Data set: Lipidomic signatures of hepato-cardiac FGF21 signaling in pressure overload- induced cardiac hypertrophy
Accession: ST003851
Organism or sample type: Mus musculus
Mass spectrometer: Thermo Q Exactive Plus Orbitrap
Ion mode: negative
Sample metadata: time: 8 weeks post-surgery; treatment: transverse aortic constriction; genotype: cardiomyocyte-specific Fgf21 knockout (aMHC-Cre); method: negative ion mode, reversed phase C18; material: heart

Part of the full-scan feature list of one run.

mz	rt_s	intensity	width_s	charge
916.5386	397	3.1e5	8	-
819.5518	397	3.0e5	10	1
950.4914	397	1.7e5	11	-
793.5370	397	1.4e5	12	-
806.5336	397	1.2e5	4	-
601.0308	397	1.1e5	16	-
279.2329	397	1.1e5	10	-
219.1132	397	1.1e5	44	-
948.5436	397	9.2e4	8	-
172.8885	397	8.2e4	43	-
451.0390	397	7.8e4	13	-
677.0261	397	7.7e4	8	-
353.0244	397	7.4e4	43	-
251.1400	397	7.0e4	28	-
845.5990	397	6.0e4	14	-
202.9388	399	3.5e5	27	-
951.4901	399	3.1e5	11	1
533.0424	399	9.7e4	32	-
871.5505	399	8.9e4	9	-
561.0371	399	8.3e4	30	-
495.0449	399	7.0e4	5	-
483.0090	399	6.5e4	22	-
868.5352	399	3.4e5	14	1
198.9408	399	2.7e5	32	-
203.9401	399	2.0e5	35	-
447.0275	399	9.1e4	19	-
152.9956	399	8.4e4	23	-
405.0173	399	8.2e4	5	-
463.0226	399	7.2e4	11	-
209.0034	399	6.0e4	14	-
917.5420	400	1.7e5	10	-
501.0365	400	8.7e4	33	-
387.0271	400	7.9e4	25	-
230.9311	400	7.8e4	11	-
336.9930	400	7.7e4	7	-
419.0332	400	7.6e4	33	-
224.9977	400	6.6e4	24	-
230.9878	400	6.5e4	4	-
423.0083	401	6.1e4	7	-
461.0437	401	6.0e4	6	-
158.8918	402	3.2e5	31	-
200.9392	402	1.9e5	32	-
688.4925	402	1.5e5	5	1
262.9950	402	8.2e4	33	-
238.9320	402	7.1e4	9	-
509.0243	402	6.9e4	25	-
515.0149	402	6.6e4	21	-
455.0143	402	6.4e4	18	-
264.9907	402	6.2e4	30	-
221.8782	403	1.1e5	36	-
175.8876	403	7.8e4	32	-
708.4981	403	1.8e5	6	1
164.8879	403	1.0e5	32	-
696.4981	403	8.9e4	9	-
543.0465	403	7.2e4	27	-
202.9928	403	6.8e4	31	-
770.5138	403	6.1e4	6	-
197.0022	404	7.6e4	31	-
295.0011	404	6.2e4	6	-
517.0308	404	6.1e4	10	-
180.9723	404	6.1e4	6	-
291.0074	405	9.5e4	30	-
511.0400	405	7.2e4	26	-
233.9302	405	7.0e4	29	-
319.0023	405	6.9e4	10	-
822.4389	405	6.3e4	5	-
161.8844	406	3.5e5	29	-
948.4707	406	1.7e5	11	-
236.9298	406	1.2e5	22	-
709.6471	406	1.1e5	25	-
176.8865	406	9.3e4	22	-
593.0436	406	9.0e4	6	-
226.9941	406	8.8e4	7	-
713.0452	406	6.5e4	4	-
182.9864	406	6.2e4	22	-
367.0041	406	6.1e4	8	-
218.1292	406	6.1e4	25	-
201.9399	406	3.4e5	29	-
768.5561	406	2.3e5	10	1
845.5669	406	1.7e5	10	-
822.5670	406	1.2e5	6	1
832.5888	406	1.0e5	11	-
234.9291	406	1.0e5	22	-
259.0009	406	9.2e4	32	-
469.0296	406	9.1e4	14	-
551.0333	406	7.6e4	32	-
187.0965	406	7.1e4	30	-
317.0068	406	6.5e4	8	-
964.4663	406	6.2e4	7	-
235.9304	406	6.1e4	14	-
301.0118	406	6.1e4	18	-
156.0653	406	6.0e4	33	-
894.5508	407	1.3e5	13	1
854.4288	407	9.6e4	7	1
339.0084	407	7.9e4	6	-
305.0230	407	7.6e4	23	-
279.0062	407	7.3e4	12	-
234.9996	407	6.4e4	35	-
178.8577	408	1.6e5	19	-
910.3902	408	9.3e4	6	-
782.5349	408	7.3e4	12	-
912.3893	408	6.3e4	3	-
977.5068	408	1.4e5	10	1
942.5541	408	1.3e5	10	1
355.0203	408	1.0e5	28	-
818.5506	408	6.4e4	7	-
1497.0729	408	6.4e4	5	-
537.0179	408	6.3e4	21	-
916.3897	409	1.8e5	6	1
914.3894	409	1.6e5	6	1
949.4733	409	1.4e5	10	-
218.8772	409	1.1e5	37	-
241.0101	409	1.0e5	33	-
976.5076	409	9.7e4	10	-
383.0156	409	8.7e4	23	-
230.9877	409	8.0e4	6	-
245.0041	409	7.2e4	27	-
887.4377	410	2.3e5	8	-
186.1125	410	1.5e5	46	-
746.6147	410	1.4e5	7	-
913.3896	410	1.1e5	7	-
323.0136	410	1.0e5	16	-
734.5140	410	1.0e5	22	-
886.4392	410	9.5e4	10	-
233.0038	410	8.7e4	32	-
337.0299	410	8.0e4	23	-
351.0088	410	8.0e4	34	-
273.0167	410	7.9e4	26	-
846.5697	410	7.8e4	10	-
1478.0230	410	7.6e4	4	1
874.5612	410	7.4e4	16	-
569.0245	410	7.3e4	29	-
159.9775	410	7.1e4	44	-
253.1193	410	6.6e4	25	-
479.0337	410	6.5e4	22	-
162.9975	410	6.2e4	28	-
639.0292	410	6.1e4	18	-
186.9977	411	9.1e4	35	-
465.0179	411	8.1e4	20	-
768.5361	411	7.7e4	8	-
896.5637	411	7.5e4	11	-
321.0179	411	7.1e4	22	-
371.0152	411	7.0e4	36	-
423.0083	411	5.9e4	7	-
158.0810	411	4.1e5	29	-
890.5926	411	1.9e5	9	1
192.9884	411	7.8e4	32	-
720.4982	411	6.3e4	8	-
904.6082	412	6.3e4	13	-
342.8555	412	6.3e4	17	-
315.0077	412	5.9e4	14	-
818.5337	414	1.7e5	13	1
161.8882	414	7.2e4	30	-
265.0106	414	6.9e4	24	-
313.2390	414	6.0e4	13	-
763.6043	415	1.1e5	29	-
212.9971	415	7.4e4	4	-
159.0551	415	6.5e4	31	-
792.5564	416	2.7e5	8	1
154.9912	416	8.0e4	39	-
180.9724	416	6.8e4	12	-
193.9257	417	9.5e4	20	-
176.8581	417	6.9e4	17	-
219.0043	417	6.3e4	26	-
839.5910	417	1.9e5	10	-
178.8576	417	1.4e5	4	-
279.1715	417	9.2e4	29	-
338.8579	417	6.8e4	15	-
300.9918	417	6.0e4	27	-
705.4726	417	6.0e4	6	-
172.0967	418	4.0e5	40	-
207.8777	418	9.7e4	13	-
212.9973	418	7.9e4	5	-
339.0085	418	7.5e4	17	-
235.1448	418	6.4e4	27	-
207.0043	418	6.3e4	29	-
913.4540	419	3.2e5	9	1
244.8228	419	2.0e5	11	-
242.9056	419	2.0e5	13	-
912.4561	419	1.4e5	9	-
940.4059	419	1.1e5	10	1
899.5668	419	7.6e4	9	-
212.9101	419	6.2e4	13	-
437.0235	419	6.0e4	31	-
840.5767	420	3.0e5	9	-
942.4052	420	1.2e5	7	-
939.4063	420	1.1e5	8	-
832.5130	420	7.1e4	9	-
243.8992	420	6.8e4	8	-
176.8578	420	6.7e4	7	-
936.4064	420	6.1e4	8	-
431.0160	420	6.0e4	5	-
593.0439	420	5.9e4	16	-
199.8502	421	1.2e5	16	-
944.4080	421	6.3e4	10	-
204.8781	421	6.1e4	11	-
879.5962	422	3.2e5	11	-
245.8242	422	1.2e5	12	-
330.8575	422	7.8e4	11	-
230.9879	422	6.5e4	6	-
335.8565	423	8.0e4	14	-
333.8565	423	1.1e5	14	-
166.0861	423	6.4e4	32	-
178.8576	424	2.4e5	7	-
856.5989	424	1.3e5	4	-
211.8485	424	1.1e5	15	-
220.9836	424	6.5e4	32	-
332.8558	424	6.0e4	12	-
513.0189	424	5.9e4	6	-
731.4881	425	3.4e5	8	1
787.5979	425	3.4e5	8	1
762.6013	425	2.1e5	35	-
911.5665	425	1.7e5	8	1
334.8556	425	1.1e5	14	-
481.3325	425	6.4e4	7	-
896.4440	426	3.1e5	12	-
210.8477	426	1.5e5	14	-
866.5918	426	9.0e4	6	-
889.4543	426	8.1e4	5	-
892.5350	426	7.9e4	6	-
577.0317	426	7.2e4	20	-
633.0372	426	6.7e4	19	-
201.8791	426	6.3e4	12	-
176.8581	427	1.4e5	9	-
845.5384	427	1.4e5	11	-
891.3892	427	9.5e4	7	-
890.4632	427	8.2e4	5	-
701.5840	427	7.6e4	6	-
691.0420	427	6.2e4	18	-
906.5510	428	1.6e5	12	-
815.5046	429	1.3e5	12	-
850.4461	429	1.3e5	7	-
198.8634	429	8.8e4	15	-
695.0541	429	7.2e4	18	-
160.9726	429	7.0e4	15	-
747.1824	430	1.0e5	7	-
897.4456	430	9.8e4	14	-
293.1789	430	9.4e4	15	-
257.0049	430	6.5e4	25	-
791.5643	431	3.6e5	15	-
367.0038	431	7.4e4	30	-
568.4947	431	1.8e5	6	-
174.9549	431	1.2e5	27	-
745.8445	431	1.2e5	9	-
907.5537	431	1.1e5	8	-
327.2332	431	1.0e5	8	-
327.1804	431	1.0e5	13	-
210.8468	431	8.2e4	7	-
171.0188	431	8.1e4	48	-
703.0414	431	6.1e4	11	-
894.4444	432	3.7e5	11	-
844.5352	432	2.1e5	23	-
726.6457	432	1.9e5	25	-
814.5009	433	2.6e5	8	-
839.5907	433	1.6e5	7	-
581.0444	433	7.4e4	12	-
894.5666	434	2.4e5	12	1
219.1133	435	1.2e5	28	-
577.0321	435	1.0e5	21	-
1489.0472	435	9.8e4	10	-
150.8882	435	9.8e4	71	-
381.0201	435	6.0e4	27	-
267.0097	435	6.0e4	11	-
827.5646	436	9.7e4	24	-
273.0166	436	6.5e4	6	-
925.4741	436	1.1e5	12	-
298.1565	436	1.0e5	38	-
609.0386	436	6.5e4	8	-
781.5027	437	3.5e5	7	1
954.4041	437	1.3e5	6	1
835.5697	437	9.4e4	10	-
405.0169	437	7.5e4	5	-
926.4549	437	6.3e4	5	-
178.8577	438	4.0e5	16	-
848.5809	438	2.9e5	11	1
179.8590	438	2.4e5	18	-
176.8582	438	2.2e5	15	-
353.2009	438	7.4e4	20	-
413.0256	438	7.0e4	19	-
701.5846	438	7.0e4	13	-
527.0351	438	7.0e4	28	-
743.5951	438	6.5e4	11	-
621.0380	438	6.1e4	19	-
840.4495	440	3.8e5	8	1
212.8486	440	3.5e5	15	-
206.8499	440	2.0e5	14	-
182.8555	440	1.7e5	18	-
208.8482	440	1.3e5	8	-
810.5298	440	8.9e4	13	-
181.8561	440	7.6e4	13	-
559.0410	440	6.7e4	29	-
924.4717	441	1.9e5	12	-
211.8492	441	1.5e5	15	-
214.8457	441	1.1e5	15	-
317.0066	441	9.2e4	5	-
160.9726	441	8.7e4	30	-
599.0346	441	7.1e4	9	-
365.0247	441	7.0e4	11	-
563.0161	441	6.7e4	10	-
224.9970	441	6.0e4	5	-
177.8588	441	3.9e5	17	-
870.4604	441	3.1e5	8	1
180.8548	441	1.4e5	11	-
207.8777	441	1.3e5	21	-
325.1807	441	1.2e5	27	-
212.8449	441	6.8e4	14	-
615.0459	441	6.1e4	24	-
265.1480	442	1.9e5	53	-
214.8507	442	1.1e5	20	-
840.6215	442	1.0e5	38	-
419.0328	442	8.0e4	28	-
916.4055	442	7.5e4	8	-
313.1650	442	6.8e4	26	-
625.0499	442	6.7e4	22	-
236.9789	442	6.0e4	5	-
888.4499	443	3.8e5	9	1
920.4603	443	2.6e5	12	-
158.8918	443	2.3e5	8	-
840.5174	443	2.2e5	10	1
814.5525	443	1.4e5	12	1
371.0151	443	1.0e5	10	-
709.6473	443	9.2e4	17	-
208.8482	443	8.6e4	7	-
611.0341	443	7.2e4	32	-
349.0132	443	7.2e4	25	-
763.5127	443	6.9e4	23	-
835.5332	443	6.0e4	23	-
521.0438	443	5.9e4	11	-
725.6422	444	2.7e5	33	-
210.8478	444	2.4e5	13	-
156.9797	444	1.1e5	42	-
309.1745	444	1.0e5	20	-
734.5139	444	8.5e4	14	-
399.0095	444	8.3e4	6	-
731.6227	444	7.9e4	13	-
531.0271	444	7.2e4	15	-
836.5464	445	4.1e5	12	1
182.8605	445	2.0e5	20	-
209.8490	445	2.0e5	20	-
868.5991	445	9.3e4	10	-
180.9883	445	8.4e4	29	-
201.8790	445	8.3e4	25	-
212.1033	445	6.6e4	12	-
338.8581	446	1.3e5	14	-
161.9123	446	1.1e5	18	-
204.8781	446	9.2e4	23	-
209.8798	446	6.7e4	12	-
445.0319	446	6.3e4	27	-
240.8249	447	3.5e5	20	-
205.8769	447	1.1e5	21	-
1223.7640	447	7.3e4	5	-
301.8664	447	6.0e4	9	-
242.8233	447	2.6e5	13	-
867.5960	447	2.5e5	12	-
245.8243	447	2.2e5	13	-
248.8257	447	2.1e5	20	-
334.8556	447	1.9e5	16	-
259.0009	447	8.2e4	23	-
247.8238	447	7.2e4	14	-
244.8228	448	3.8e5	21	-
336.8563	448	3.1e5	14	1
330.8575	448	1.7e5	19	-
335.8567	448	1.6e5	12	-
332.8559	448	1.2e5	22	-
279.1715	448	8.8e4	27	-
212.9972	448	6.9e4	16	-
258.9007	449	1.6e5	38	-
839.6192	449	1.4e5	62	-
417.0171	450	6.5e4	13	-
766.5309	451	3.6e5	13	1
1207.7702	451	2.0e5	7	1
297.1466	451	7.1e4	29	-
222.9994	451	6.8e4	28	-
870.5511	451	6.2e4	15	-
224.8796	451	1.4e5	45	-
198.8635	451	1.3e5	19	-
221.1289	451	1.2e5	26	-
216.8532	451	1.2e5	11	-
202.8564	451	7.5e4	22	-
230.9880	451	6.4e4	14	-
201.8581	452	2.9e5	20	-
333.8567	452	1.8e5	14	-
752.5245	452	1.8e5	8	1
243.9058	452	1.0e5	13	-
162.8872	452	8.8e4	21	-
304.8661	452	7.3e4	11	-
240.9112	452	6.3e4	10	-
244.8970	453	1.6e5	9	-
245.8947	453	1.4e5	7	-
875.5663	453	8.2e4	8	-
198.9035	453	7.3e4	10	-
913.4538	453	7.1e4	14	-
365.0247	453	6.3e4	20	-
217.8776	453	6.1e4	5	-
243.8992	454	3.6e5	9	-
199.8502	454	2.9e5	11	-
826.5622	454	1.7e5	18	-
762.5656	454	1.1e5	19	1
166.0862	454	7.6e4	21	-
187.0965	454	6.7e4	35	-
